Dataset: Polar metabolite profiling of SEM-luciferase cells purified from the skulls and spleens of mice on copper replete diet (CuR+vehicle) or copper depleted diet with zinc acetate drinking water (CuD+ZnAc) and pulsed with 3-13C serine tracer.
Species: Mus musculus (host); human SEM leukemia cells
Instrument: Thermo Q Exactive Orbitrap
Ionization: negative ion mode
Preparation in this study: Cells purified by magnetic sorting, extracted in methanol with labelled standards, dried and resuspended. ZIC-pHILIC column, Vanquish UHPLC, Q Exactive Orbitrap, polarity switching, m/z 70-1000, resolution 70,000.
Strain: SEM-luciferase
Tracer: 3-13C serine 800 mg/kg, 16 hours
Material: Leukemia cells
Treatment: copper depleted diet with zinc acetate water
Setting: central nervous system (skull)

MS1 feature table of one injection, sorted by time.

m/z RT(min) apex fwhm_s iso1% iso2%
273.884 16.20 1.6e5 54 - -
91.030 16.24 1.6e5 12 - -
129.020 16.26 3.3e6 19 - -
101.025 16.26 2.8e6 14 - -
80.965 16.26 1.5e6 14 - -
117.020 16.26 1.2e6 59 - -
89.025 16.26 1.1e6 65 - -
99.009 16.26 1.1e6 100 - -
231.975 16.26 2.3e5 25 - -
135.030 16.28 4.2e6 6 - -
112.988 16.28 4.8e5 21 - -
125.900 16.30 1.7e5 16 - -
197.979 16.30 1.7e5 36 - -
381.989 16.32 1.5e5 20 - -
197.978 16.39 1.7e5 20 - -
135.030 16.41 3.8e6 6 - -
261.967 16.41 3.5e5 19 - -
208.935 16.41 1.5e5 75 - -
129.020 16.45 3.2e6 18 - -
96.970 16.45 1.7e6 18 - -
135.030 16.47 4.1e6 15 - -
101.025 16.47 2.7e6 16 - -
123.999 16.49 1.9e6 7 - -
328.926 16.49 1.8e5 99 - -
125.900 16.53 1.7e5 9 - -
112.988 16.55 3.8e5 6 - -
313.932 16.55 2.6e5 51 - -
197.978 16.57 1.8e5 31 - -
250.948 16.61 1.8e5 109 - -
235.954 16.65 2.9e5 67 - -
125.900 16.65 2.4e5 9 - -
226.997 16.67 2.7e5 57 - -
112.988 16.69 4.4e5 13 - -
129.020 16.71 3.2e6 7 - -
123.999 16.71 1.8e6 27 - -
127.004 16.71 1.1e6 9 - -
254.016 16.71 4.9e5 59 - -
132.868 16.71 2.5e5 53 - -
197.979 16.71 1.7e5 53 - -
80.965 16.73 1.5e6 34 - -
111.009 16.73 1.4e6 26 - -
295.886 16.73 4.4e5 46 - -
129.020 16.83 3.1e6 18 - -
101.025 16.83 2.3e6 7 - -
297.884 16.83 3.2e5 46 - -
96.970 16.85 1.6e6 38 - -
127.004 16.85 1.1e6 20 - -
125.901 16.85 2.3e5 20 - -
134.865 16.93 1.4e5 45 - -
101.025 16.96 2.4e6 13 - -
80.965 16.98 1.4e6 7 - -
135.030 17.02 3.9e6 8 - -
125.900 17.06 2.5e5 6 - -
106.041 17.06 1.8e5 7 - -
100.986 17.08 1.1e6 292 - -
135.030 17.12 3.7e6 7 - -
129.020 17.12 2.9e6 11 - -
127.004 17.12 1.0e6 7 - -
112.988 17.12 4.5e5 25 - -
80.965 17.20 1.5e6 12 - -
135.030 17.22 4.1e6 12 - -
101.025 17.28 2.4e6 19 - -
111.009 17.28 1.3e6 15 - -
99.009 17.38 9.4e5 9 - -
134.048 17.40 2.2e6 17 - -
100.986 17.40 1.7e6 19 - -
